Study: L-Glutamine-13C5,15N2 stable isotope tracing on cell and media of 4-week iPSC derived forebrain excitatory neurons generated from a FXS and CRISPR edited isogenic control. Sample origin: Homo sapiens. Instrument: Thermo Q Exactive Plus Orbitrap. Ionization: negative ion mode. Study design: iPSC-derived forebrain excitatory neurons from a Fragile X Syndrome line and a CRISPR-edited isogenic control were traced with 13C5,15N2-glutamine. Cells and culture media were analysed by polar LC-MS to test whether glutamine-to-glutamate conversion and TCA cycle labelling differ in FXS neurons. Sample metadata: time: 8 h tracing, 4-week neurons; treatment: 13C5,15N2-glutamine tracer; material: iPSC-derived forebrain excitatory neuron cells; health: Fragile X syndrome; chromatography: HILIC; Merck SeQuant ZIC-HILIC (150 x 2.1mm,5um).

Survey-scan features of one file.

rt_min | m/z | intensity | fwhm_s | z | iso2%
3.72 | 83.012 | 1.2e5 | 9 | - | -
3.72 | 268.084 | 1.1e5 | 4 | - | -
3.74 | 174.041 | 3.6e5 | 13 | - | -
3.74 | 197.057 | 3.3e5 | 16 | - | -
3.74 | 178.072 | 3.0e5 | 20 | - | -
3.74 | 164.065 | 2.6e5 | 24 | - | -
3.74 | 188.046 | 2.6e5 | 11 | - | -
3.74 | 174.030 | 2.3e5 | 17 | - | -
3.74 | 139.061 | 2.1e5 | 23 | - | -
3.74 | 178.081 | 1.6e5 | 16 | - | -
3.74 | 217.109 | 1.4e5 | 11 | - | -
3.76 | 230.104 | 7.1e5 | 6 | - | -
3.76 | 109.003 | 4.5e5 | 11 | - | -
3.76 | 85.003 | 3.6e5 | 11 | - | -
3.76 | 106.036 | 3.6e5 | 16 | - | -
3.76 | 124.014 | 3.6e5 | 19 | - | -
3.76 | 121.027 | 3.4e5 | 13 | - | -
3.76 | 84.019 | 3.2e5 | 11 | - | -
3.76 | 72.992 | 3.2e5 | 13 | - | -
3.76 | 188.082 | 2.9e5 | 16 | - | -
3.76 | 132.029 | 2.6e5 | 14 | - | -
3.76 | 96.032 | 2.2e5 | 11 | - | -
3.76 | 182.056 | 2.2e5 | 9 | - | -
3.76 | 85.039 | 2.2e5 | 19 | - | -
3.76 | 96.019 | 2.1e5 | 11 | - | -
3.76 | 205.109 | 2.1e5 | 14 | - | -
3.76 | 125.054 | 2.0e5 | 14 | - | -
3.76 | 127.014 | 2.0e5 | 16 | - | -
3.76 | 203.076 | 1.8e5 | 6 | - | -
3.76 | 101.982 | 1.7e5 | 11 | - | -
3.76 | 112.003 | 1.7e5 | 7 | - | -
3.76 | 129.029 | 1.7e5 | 6 | - | -
3.76 | 107.011 | 1.7e5 | 6 | - | -
3.76 | 135.970 | 1.6e5 | 74 | - | -
3.76 | 130.050 | 1.6e5 | 9 | - | -
3.76 | 93.019 | 1.5e5 | 7 | - | -
3.76 | 242.080 | 1.5e5 | 4 | - | -
3.76 | 106.075 | 1.4e5 | 6 | - | -
3.76 | 162.041 | 1.3e5 | 6 | - | -
3.76 | 204.077 | 1.2e5 | 9 | - | -
